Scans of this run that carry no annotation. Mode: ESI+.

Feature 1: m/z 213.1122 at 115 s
(88.0762, 86); (103.0545, 35); (107.0494, 488); (135.0805, 179); (154.0627, 34); (163.0753, 264); (167.0702, 1000); (168.0763, 114); (180.0779, 40); (195.1014, 96)

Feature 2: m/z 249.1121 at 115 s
(129.0699, 209); (131.0854, 358); (159.0805, 696); (161.0960, 206); (170.9145, 216); (187.0751, 514); (188.9248, 316); (189.0909, 297); (204.0781, 340); (249.1120, 1000)

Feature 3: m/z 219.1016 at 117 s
(129.0699, 150); (131.0855, 285); (141.0698, 184); (157.0648, 186); (159.0804, 308); (169.0645, 151); (174.0674, 485); (189.0909, 1000); (201.0909, 425); (219.1014, 414)

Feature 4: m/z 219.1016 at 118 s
(129.0699, 186); (131.0856, 300); (141.0698, 186); (157.0648, 182); (159.0804, 295); (174.0675, 531); (189.0909, 1000); (190.0943, 271); (201.0909, 393); (219.1015, 370)

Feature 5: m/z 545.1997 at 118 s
(59.0208, 24); (100.8553, 28); (156.8182, 27); (173.9798, 28); (212.2482, 26); (545.1990, 1000)

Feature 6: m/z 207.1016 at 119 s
(107.0858, 168); (149.0961, 51); (151.0752, 64); (161.0596, 91); (175.0752, 61); (176.0831, 1000); (177.0886, 95); (184.9689, 86); (192.0779, 74); (207.1015, 258)

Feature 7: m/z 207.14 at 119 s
(107.0859, 91); (147.0806, 35); (151.0753, 54); (161.0597, 103); (175.0753, 55); (176.0832, 1000); (177.0877, 118); (184.9693, 88); (192.0781, 77); (207.1370, 48)

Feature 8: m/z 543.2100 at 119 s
(176.0833, 61); (207.1019, 108); (411.1609, 102); (428.3745, 45); (543.2057, 1000)

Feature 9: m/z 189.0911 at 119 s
(79.0216, 92); (91.0546, 102); (105.0703, 94); (129.0700, 229); (133.1012, 97); (144.9471, 206); (147.0803, 83); (157.0648, 242); (174.0675, 441); (189.0909, 1000)

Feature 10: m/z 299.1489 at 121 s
(69.0705, 966); (79.0548, 958); (85.0651, 633); (93.0704, 596); (97.0652, 617); (111.0805, 496); (125.0598, 1000); (139.0755, 580); (157.0858, 549); (217.1225, 542)

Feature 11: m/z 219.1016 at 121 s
(131.0855, 314); (134.9561, 171); (141.0699, 219); (157.0648, 231); (159.0065, 239); (159.0805, 314); (174.0675, 484); (189.0910, 1000); (201.0909, 440); (219.1015, 469)

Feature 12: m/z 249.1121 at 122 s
(129.0697, 271); (131.0855, 360); (159.0804, 789); (161.0960, 208); (187.0754, 499); (188.9247, 334); (189.0912, 301); (204.0775, 415); (231.1019, 248); (249.1122, 1000)

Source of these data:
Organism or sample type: Euphorbiaceae
Instrument: Q-Exactive Plus
Preparation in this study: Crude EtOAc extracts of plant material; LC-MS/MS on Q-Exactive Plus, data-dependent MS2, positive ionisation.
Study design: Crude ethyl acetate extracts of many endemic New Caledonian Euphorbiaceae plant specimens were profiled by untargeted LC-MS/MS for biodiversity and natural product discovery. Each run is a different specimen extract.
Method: Q-Exactive Plus, ddMS2, positive mode
Setting: New Caledonia
Extract: ethyl acetate
Material: plant crude extract
Data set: New Caledonian Euphorbiaceae part2
